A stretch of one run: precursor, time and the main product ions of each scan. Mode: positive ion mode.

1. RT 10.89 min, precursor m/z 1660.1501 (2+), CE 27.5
2649.154: 18; 1315.102: 16; 832.588: 89; 808.587: 19; 789.481: 13; 783.578: 14; 782.566: 67; 782.448: 21; 773.510: 58; 723.501: 28; 664.319: 13; 650.521: 18; 649.519: 100; 627.530: 14; 599.500: 21; 585.669: 17; 438.014: 13; 359.856: 12

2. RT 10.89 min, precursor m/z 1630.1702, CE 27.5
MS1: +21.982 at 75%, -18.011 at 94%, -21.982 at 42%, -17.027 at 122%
833.577: 8; 832.587: 33; 777.922: 7; 774.514: 9; 773.513: 36; 650.523: 17; 649.520: 100; 627.541: 7; 625.522: 18; 625.430: 6; 480.944: 6; 473.329: 5; 420.547: 5; 409.423: 5; 248.109: 4; 218.950: 4; 198.090: 7; 184.074: 40; 155.773: 3; 146.991: 4; 146.982: 29; 142.228: 4; 139.250: 3

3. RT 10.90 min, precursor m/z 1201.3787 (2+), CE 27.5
2250.347: 33; 1557.962: 30; 1384.275: 26; 833.593: 32; 832.585: 56; 782.570: 37; 773.514: 33; 749.512: 27; 723.498: 39; 650.528: 35; 649.516: 100; 625.521: 43; 603.546: 23; 599.503: 60; 577.522: 33; 433.277: 21; 383.883: 25; 360.110: 22; 356.776: 18; 340.146: 19; 306.176: 21; 184.073: 84

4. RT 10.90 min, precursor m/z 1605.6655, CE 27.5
832.582: 21; 782.571: 12; 782.051: 10; 774.519: 10; 774.141: 8; 773.517: 15; 752.474: 7; 723.489: 10; 650.524: 18; 649.519: 46; 625.525: 18; 599.509: 12; 556.990: 9; 507.509: 9; 504.419: 8; 415.447: 7; 198.090: 7; 193.711: 5; 184.074: 100; 170.682: 5; 158.168: 6; 146.982: 22

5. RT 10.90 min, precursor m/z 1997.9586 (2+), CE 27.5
1563.389: 11; 833.590: 34; 832.585: 90; 783.571: 11; 782.569: 61; 773.512: 71; 723.500: 30; 650.525: 26; 649.520: 100; 600.506: 9; 599.500: 35; 577.812: 8; 495.503: 8; 357.697: 9; 352.474: 7; 300.209: 8

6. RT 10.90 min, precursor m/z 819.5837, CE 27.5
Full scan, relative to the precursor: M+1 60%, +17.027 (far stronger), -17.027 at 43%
250.844: 30; 184.075: 70; 164.210: 24; 133.037: 27; 97.953: 27; 91.955: 43; 91.950: 100; 81.115: 23

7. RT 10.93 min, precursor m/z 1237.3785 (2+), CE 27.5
833.589: 14; 832.586: 44; 774.516: 13; 773.511: 47; 650.522: 26; 649.519: 100; 628.538: 2; 627.536: 8; 489.238: 3; 341.305: 4; 198.089: 2

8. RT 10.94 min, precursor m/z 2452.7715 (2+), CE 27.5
2837.234: 4; 2602.209: 3; 1642.172: 8; 1254.131: 4; 1088.474: 3; 834.592: 4; 833.589: 23; 832.585: 100; 824.614: 6; 814.161: 3; 774.520: 16; 773.511: 58; 687.777: 3; 678.362: 3; 651.527: 3; 650.521: 19; 649.518: 97; 627.536: 7; 534.279: 3; 507.519: 3; 377.555: 3; 341.307: 3

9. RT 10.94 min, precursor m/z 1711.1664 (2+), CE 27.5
3348.512: 3; 2448.180: 3; 2147.170: 3; 1898.801: 3; 1643.173: 4; 1635.188: 3; 1245.941: 3; 991.238: 2; 833.588: 49; 832.585: 95; 825.625: 3; 809.708: 3; 774.515: 31; 773.511: 65; 650.522: 43; 649.520: 100; 628.539: 3; 627.541: 7; 341.308: 4; 298.787: 2

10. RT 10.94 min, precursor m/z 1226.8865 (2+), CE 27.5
2372.223: 6; 1895.311: 6; 1596.808: 6; 1132.268: 5; 834.595: 13; 833.590: 33; 832.586: 38; 810.598: 11; 809.592: 11; 808.585: 12; 775.520: 10; 774.516: 36; 773.512: 36; 750.521: 12; 749.507: 10; 651.526: 17; 650.523: 63; 649.520: 100; 627.530: 11; 626.524: 15; 625.514: 18; 507.606: 6; 431.207: 4; 341.307: 7; 185.078: 3; 184.074: 91

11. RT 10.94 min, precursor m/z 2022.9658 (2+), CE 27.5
3002.397: 4; 2364.466: 3; 2323.498: 4; 2305.709: 3; 1592.153: 4; 1372.296: 4; 1371.953: 3; 834.583: 4; 833.587: 33; 832.585: 88; 783.577: 9; 782.569: 22; 774.510: 21; 773.512: 61; 724.506: 4; 723.498: 10; 650.524: 35; 649.518: 100; 627.539: 5; 599.506: 13; 523.478: 3; 441.344: 2; 380.167: 3; 345.860: 2; 341.308: 3; 305.618: 2

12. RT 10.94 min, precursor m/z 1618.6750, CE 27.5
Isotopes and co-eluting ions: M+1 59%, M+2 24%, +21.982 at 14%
1036.865: 3; 834.596: 4; 833.583: 9; 832.584: 25; 808.588: 15; 783.586: 4; 782.577: 6; 775.522: 3; 774.510: 11; 773.510: 33; 749.512: 18; 724.502: 3; 723.499: 5; 651.533: 9; 650.521: 34; 649.519: 100; 627.540: 7; 625.521: 37; 603.532: 10; 599.504: 11; 577.522: 5; 489.241: 2; 341.308: 5; 198.090: 9; 193.542: 2; 188.010: 2; 184.075: 6; 146.982: 51

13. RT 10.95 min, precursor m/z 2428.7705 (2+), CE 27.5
1702.086: 9; 1498.858: 8; 834.584: 9; 833.586: 42; 832.585: 100; 824.612: 7; 808.583: 11; 782.572: 22; 775.525: 10; 774.520: 22; 773.511: 70; 723.499: 11; 650.523: 25; 649.518: 93; 627.540: 9

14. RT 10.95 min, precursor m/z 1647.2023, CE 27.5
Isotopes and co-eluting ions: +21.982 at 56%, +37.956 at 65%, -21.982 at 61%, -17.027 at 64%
1502.961: 3; 1235.322: 3; 773.513: 6; 754.668: 3; 731.883: 2; 652.531: 4; 651.530: 7; 650.525: 8; 649.523: 10; 526.332: 5; 490.433: 2; 486.551: 2; 338.953: 2; 288.178: 2; 198.089: 4; 185.077: 5; 184.074: 100; 146.982: 7; 132.922: 1; 129.005: 1; 125.000: 4; 122.337: 1

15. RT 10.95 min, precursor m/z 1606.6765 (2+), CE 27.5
2994.309: 15; 1185.252: 14; 1049.371: 14; 833.591: 33; 832.582: 82; 810.595: 26; 783.576: 16; 782.566: 32; 774.516: 22; 773.512: 54; 723.496: 24; 697.672: 13; 650.524: 35; 649.522: 100; 626.524: 13; 619.714: 11; 599.508: 19

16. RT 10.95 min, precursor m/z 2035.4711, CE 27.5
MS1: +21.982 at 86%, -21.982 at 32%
1289.489: 6; 1046.498: 7; 1010.652: 7; 832.582: 31; 774.517: 11; 773.516: 48; 650.526: 18; 649.520: 100; 627.539: 12; 625.523: 13; 600.995: 6; 533.876: 6; 478.177: 7; 404.569: 6; 352.920: 5; 338.990: 5; 198.089: 11; 187.190: 4; 184.074: 12; 171.587: 4; 149.976: 4; 149.268: 4; 149.171: 4; 146.991: 5; 146.983: 26

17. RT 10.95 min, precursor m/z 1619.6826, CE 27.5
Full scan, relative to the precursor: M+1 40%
1593.858: 1; 833.591: 2; 832.598: 2; 810.608: 5; 809.594: 2; 808.584: 2; 774.523: 3; 773.516: 3; 750.519: 3; 749.515: 2; 650.522: 9; 649.518: 12; 627.533: 1; 626.527: 2; 625.523: 4; 198.090: 3; 184.074: 100; 146.982: 8; 125.000: 3

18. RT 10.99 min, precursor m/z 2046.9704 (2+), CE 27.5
3963.314: 5; 3247.522: 5; 3203.751: 5; 833.585: 32; 832.729: 5; 832.583: 84; 825.603: 4; 798.350: 4; 774.516: 20; 773.512: 62; 650.521: 26; 649.520: 100; 627.541: 7; 413.692: 3; 341.304: 5; 289.551: 3

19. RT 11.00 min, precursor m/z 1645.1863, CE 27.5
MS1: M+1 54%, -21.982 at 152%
899.355: 4; 835.592: 6; 834.586: 20; 833.593: 25; 832.730: 4; 832.590: 20; 776.527: 9; 775.518: 26; 774.516: 24; 773.509: 23; 652.528: 18; 651.526: 59; 650.522: 100; 649.519: 68; 629.548: 4; 628.543: 7; 627.535: 6; 556.044: 3; 489.239: 4; 342.310: 4; 341.305: 4; 325.202: 3; 267.215: 3; 198.090: 8; 185.077: 4; 184.074: 45; 146.982: 43; 125.000: 2

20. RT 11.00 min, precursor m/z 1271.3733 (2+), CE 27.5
833.590: 20; 832.586: 67; 774.511: 13; 773.512: 51; 650.521: 25; 649.519: 100; 627.541: 10; 489.239: 2; 417.290: 2; 412.410: 2; 341.308: 3; 272.876: 2; 252.946: 2; 177.495: 1

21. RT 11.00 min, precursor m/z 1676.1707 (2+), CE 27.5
2528.613: 5; 1329.947: 5; 1300.768: 5; 943.235: 5; 834.602: 5; 833.585: 38; 832.586: 80; 774.516: 25; 773.509: 60; 650.523: 41; 649.519: 100; 627.535: 6; 460.008: 4; 341.305: 5; 253.286: 3

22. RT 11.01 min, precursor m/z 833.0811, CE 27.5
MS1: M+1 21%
774.510: 4; 773.508: 11; 650.523: 28; 649.518: 90; 628.538: 3; 627.531: 8; 582.931: 3; 489.240: 4; 341.306: 10; 189.181: 3; 146.982: 100; 132.144: 3; 119.086: 4; 106.918: 3; 95.086: 3; 91.954: 14; 91.948: 6; 91.054: 3; 86.097: 45; 83.086: 3; 71.086: 3; 71.073: 3

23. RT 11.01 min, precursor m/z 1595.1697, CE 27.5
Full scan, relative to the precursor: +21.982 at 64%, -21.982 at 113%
1471.544: 16; 726.835: 13; 709.329: 13; 651.532: 15; 650.526: 38; 649.522: 30; 600.512: 18; 470.238: 12; 203.924: 8; 184.074: 100; 155.274: 9; 146.982: 39; 138.008: 7; 130.040: 6

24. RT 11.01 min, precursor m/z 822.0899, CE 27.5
785.497: 2; 507.495: 4; 404.257: 2; 185.077: 15; 184.074: 100; 125.001: 3; 91.954: 15; 91.948: 8; 86.097: 6

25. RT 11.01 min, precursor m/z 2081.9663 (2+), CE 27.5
2159.523: 15; 833.589: 39; 832.586: 94; 774.516: 25; 773.510: 47; 650.527: 30; 649.519: 100; 643.101: 12; 561.081: 10; 558.170: 10; 478.754: 10; 401.342: 8; 354.623: 9

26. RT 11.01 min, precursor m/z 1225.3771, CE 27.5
832.577: 25; 808.574: 16; 773.507: 24; 731.818: 14; 649.521: 100; 625.516: 24; 341.303: 14; 269.978: 11; 221.273: 15; 198.092: 13; 146.982: 91; 95.858: 11; 91.953: 38; 91.947: 18; 86.097: 36

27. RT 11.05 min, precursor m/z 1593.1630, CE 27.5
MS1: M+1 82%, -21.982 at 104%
1269.434: 12; 832.582: 22; 808.585: 12; 783.571: 17; 782.573: 22; 774.518: 37; 773.507: 48; 724.504: 23; 723.495: 24; 650.520: 66; 649.519: 100; 600.509: 33; 599.501: 52; 578.529: 15; 577.519: 23; 572.463: 10; 358.319: 10; 356.980: 8; 305.783: 11; 275.122: 9; 198.091: 9; 184.074: 16; 181.059: 8; 172.101: 8; 146.982: 72; 128.650: 7; 114.900: 5; 113.859: 6

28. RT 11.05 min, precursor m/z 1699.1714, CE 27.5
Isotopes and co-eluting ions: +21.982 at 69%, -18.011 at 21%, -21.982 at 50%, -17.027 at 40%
1560.238: 6; 1004.911: 6; 879.511: 6; 832.590: 14; 773.520: 12; 649.522: 23; 641.182: 5; 626.526: 9; 625.526: 12; 415.801: 5; 387.422: 5; 248.209: 4; 184.074: 100; 146.982: 15; 117.128: 3

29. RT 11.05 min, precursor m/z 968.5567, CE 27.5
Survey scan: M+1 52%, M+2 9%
889.431: 7; 832.582: 17; 773.508: 26; 649.518: 100; 627.537: 14; 341.388: 8; 341.307: 7; 214.183: 6; 168.844: 6; 146.982: 31; 93.941: 5; 91.950: 21; 86.097: 21; 77.949: 6; 73.904: 6

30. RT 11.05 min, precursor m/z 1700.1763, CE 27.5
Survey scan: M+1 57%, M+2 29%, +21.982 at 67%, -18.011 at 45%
1168.690: 6; 832.592: 9; 750.525: 5; 749.511: 6; 709.881: 6; 651.528: 4; 649.520: 24; 627.540: 5; 626.523: 9; 608.132: 5; 589.102: 5; 567.893: 4; 507.436: 4; 507.353: 8; 207.535: 3; 185.077: 5; 184.074: 100; 153.668: 3; 146.982: 15; 125.000: 3; 124.855: 3; 123.856: 3

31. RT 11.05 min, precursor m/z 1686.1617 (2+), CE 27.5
3224.181: 13; 2089.863: 13; 919.143: 10; 833.583: 11; 832.585: 100; 808.587: 86; 773.506: 70; 749.511: 58; 670.804: 10; 652.380: 11; 650.521: 10; 649.520: 90; 625.525: 54; 603.538: 13; 565.943: 10; 464.894: 9; 310.030: 8; 305.538: 8; 305.422: 8; 239.929: 10

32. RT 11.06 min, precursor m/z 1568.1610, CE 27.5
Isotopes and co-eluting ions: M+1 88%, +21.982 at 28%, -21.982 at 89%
1413.824: 21; 969.640: 16; 927.149: 21; 808.586: 54; 782.571: 59; 749.515: 55; 723.502: 51; 625.520: 90; 603.539: 29; 599.504: 78; 577.524: 33; 439.680: 14; 306.544: 12; 273.268: 14; 198.576: 11; 184.074: 53; 146.982: 100; 140.983: 11; 115.674: 8

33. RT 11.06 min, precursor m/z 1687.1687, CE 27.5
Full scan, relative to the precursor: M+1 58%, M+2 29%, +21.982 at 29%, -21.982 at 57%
1491.261: 12; 1331.900: 12; 833.590: 28; 832.589: 31; 809.591: 32; 808.588: 35; 774.518: 26; 773.513: 50; 750.521: 20; 749.512: 35; 650.525: 65; 649.519: 100; 626.526: 31; 625.516: 65; 616.073: 10; 608.049: 11; 603.537: 19; 511.483: 11; 393.454: 9; 323.696: 9; 198.089: 10; 165.032: 6; 159.653: 8; 146.982: 68; 143.561: 7; 139.149: 7; 132.474: 8; 132.141: 6

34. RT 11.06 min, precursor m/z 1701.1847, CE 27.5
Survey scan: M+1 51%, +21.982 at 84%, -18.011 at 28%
1548.314: 9; 821.905: 8; 649.521: 16; 626.526: 11; 564.439: 8; 303.571: 6; 294.162: 6; 262.112: 6; 256.349: 6; 199.454: 7; 185.077: 14; 184.074: 100; 149.961: 5; 146.982: 16; 125.000: 4

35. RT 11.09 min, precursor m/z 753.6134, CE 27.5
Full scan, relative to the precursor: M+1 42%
184.074: 100; 125.001: 1; 91.953: 3; 86.097: 4

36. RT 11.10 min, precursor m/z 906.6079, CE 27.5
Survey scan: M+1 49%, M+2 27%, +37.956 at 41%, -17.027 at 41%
818.754: 57; 632.478: 48; 362.254: 53; 148.188: 44; 91.953: 100; 63.903: 36

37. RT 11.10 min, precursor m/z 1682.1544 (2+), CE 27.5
1626.152: 48; 1171.152: 44; 921.616: 56; 809.589: 55; 808.594: 100; 749.522: 68; 626.524: 53; 625.521: 51; 443.138: 31; 418.627: 41; 309.606: 33; 295.910: 40

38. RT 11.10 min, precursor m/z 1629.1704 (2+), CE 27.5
3012.058: 4; 1954.555: 4; 1595.165: 5; 1594.183: 7; 809.588: 43; 808.585: 100; 800.607: 4; 751.518: 3; 750.517: 27; 749.511: 67; 637.309: 4; 627.530: 8; 626.519: 32; 625.518: 75; 604.541: 9; 603.537: 22; 465.239: 3; 447.442: 3; 438.120: 3; 335.947: 3; 301.793: 2; 241.430: 2

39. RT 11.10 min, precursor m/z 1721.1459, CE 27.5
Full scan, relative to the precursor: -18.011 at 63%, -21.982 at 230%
676.200: 66; 625.520: 100; 593.131: 53; 558.046: 55; 449.269: 53; 342.330: 52; 268.960: 43; 211.327: 38; 208.115: 39; 148.850: 33; 146.982: 77; 129.131: 32

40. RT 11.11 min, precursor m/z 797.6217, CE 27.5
549.622: 3; 197.156: 3; 185.077: 14; 184.074: 100; 168.095: 3; 124.847: 2; 91.949: 6; 86.097: 5; 84.020: 3

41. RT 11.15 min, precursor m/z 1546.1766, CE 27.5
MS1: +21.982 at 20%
820.345: 1; 786.605: 2; 760.592: 3; 507.083: 2; 198.090: 2; 184.074: 100; 125.000: 3

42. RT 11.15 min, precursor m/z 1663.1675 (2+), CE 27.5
1595.203: 5; 1594.179: 5; 809.590: 52; 808.585: 100; 750.516: 32; 749.511: 57; 626.521: 29; 625.518: 77; 604.537: 4; 603.535: 17; 423.045: 3; 254.039: 3; 246.829: 3; 233.185: 3

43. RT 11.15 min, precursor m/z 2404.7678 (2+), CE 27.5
3329.005: 6; 2499.424: 6; 1619.208: 5; 1603.411: 5; 1595.188: 5; 1443.344: 5; 1383.090: 5; 925.219: 5; 832.590: 23; 810.594: 10; 809.588: 35; 808.585: 100; 800.626: 5; 773.512: 12; 750.513: 18; 749.513: 57; 650.508: 4; 649.519: 18; 627.535: 6; 626.523: 21; 625.518: 63; 604.544: 4; 603.532: 17; 509.416: 5

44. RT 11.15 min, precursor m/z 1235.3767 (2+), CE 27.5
1141.145: 3; 809.587: 29; 808.585: 100; 765.600: 4; 750.517: 17; 749.512: 71; 626.520: 24; 625.518: 92; 604.542: 5; 603.538: 20; 469.271: 4; 290.320: 2; 261.687: 2; 211.373: 2

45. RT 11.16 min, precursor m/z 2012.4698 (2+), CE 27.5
3451.526: 12; 3009.849: 12; 832.583: 25; 809.596: 37; 808.587: 100; 774.513: 15; 773.518: 24; 750.513: 16; 749.508: 61; 650.520: 18; 649.520: 33; 633.591: 9; 626.523: 23; 625.518: 83; 603.537: 18; 522.154: 9; 365.052: 8; 308.415: 6; 277.198: 6

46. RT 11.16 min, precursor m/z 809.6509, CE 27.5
750.514: 8; 626.629: 1; 626.522: 44; 626.417: 1; 625.521: 6; 604.539: 18; 603.534: 2; 466.240: 2; 465.242: 1; 188.010: 1; 184.074: 31; 147.986: 5; 146.982: 100; 123.117: 1; 109.102: 2; 97.101: 2; 95.086: 4; 91.951: 7; 87.100: 4; 86.097: 31; 83.085: 1; 81.070: 3; 71.086: 2; 71.073: 2; 57.070: 2

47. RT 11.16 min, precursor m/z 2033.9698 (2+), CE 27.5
2922.863: 6; 832.593: 21; 809.587: 31; 808.585: 100; 800.618: 5; 781.196: 4; 773.514: 12; 773.380: 5; 750.516: 15; 749.511: 43; 650.515: 5; 649.523: 17; 627.531: 5; 626.527: 21; 625.519: 58; 603.541: 10; 572.722: 5; 426.798: 5

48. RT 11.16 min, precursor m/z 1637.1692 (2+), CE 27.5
2373.097: 17; 1248.844: 11; 809.593: 37; 808.584: 100; 750.517: 23; 749.516: 49; 697.497: 11; 626.526: 19; 625.519: 75; 603.540: 19; 423.680: 8

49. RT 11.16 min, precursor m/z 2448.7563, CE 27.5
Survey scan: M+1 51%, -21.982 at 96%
1112.699: 10; 915.244: 8; 847.983: 9; 809.589: 26; 808.588: 100; 750.510: 11; 749.513: 61; 626.525: 19; 625.519: 79; 603.541: 25; 533.375: 7; 310.793: 7; 214.992: 6; 198.089: 14

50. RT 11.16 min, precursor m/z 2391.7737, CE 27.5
1955.453: 12; 809.596: 29; 808.587: 79; 750.518: 18; 749.514: 59; 655.221: 9; 649.524: 25; 626.527: 31; 625.519: 100; 603.539: 21; 581.962: 10; 507.542: 11; 435.044: 9; 430.137: 8; 390.038: 8; 349.778: 8; 308.769: 6; 290.034: 7; 230.100: 6; 227.329: 6; 221.387: 8; 219.438: 7; 215.360: 7; 198.090: 19; 184.074: 27

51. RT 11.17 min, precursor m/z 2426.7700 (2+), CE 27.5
4411.012: 9; 1595.178: 9; 1594.194: 13; 905.677: 6; 883.391: 7; 832.586: 11; 810.593: 10; 809.587: 42; 808.585: 100; 800.619: 7; 750.515: 25; 749.512: 54; 650.048: 5; 626.525: 16; 625.523: 46; 603.538: 7; 452.303: 5

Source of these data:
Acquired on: Thermo Q Exactive Orbitrap
Run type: pooled QC
Run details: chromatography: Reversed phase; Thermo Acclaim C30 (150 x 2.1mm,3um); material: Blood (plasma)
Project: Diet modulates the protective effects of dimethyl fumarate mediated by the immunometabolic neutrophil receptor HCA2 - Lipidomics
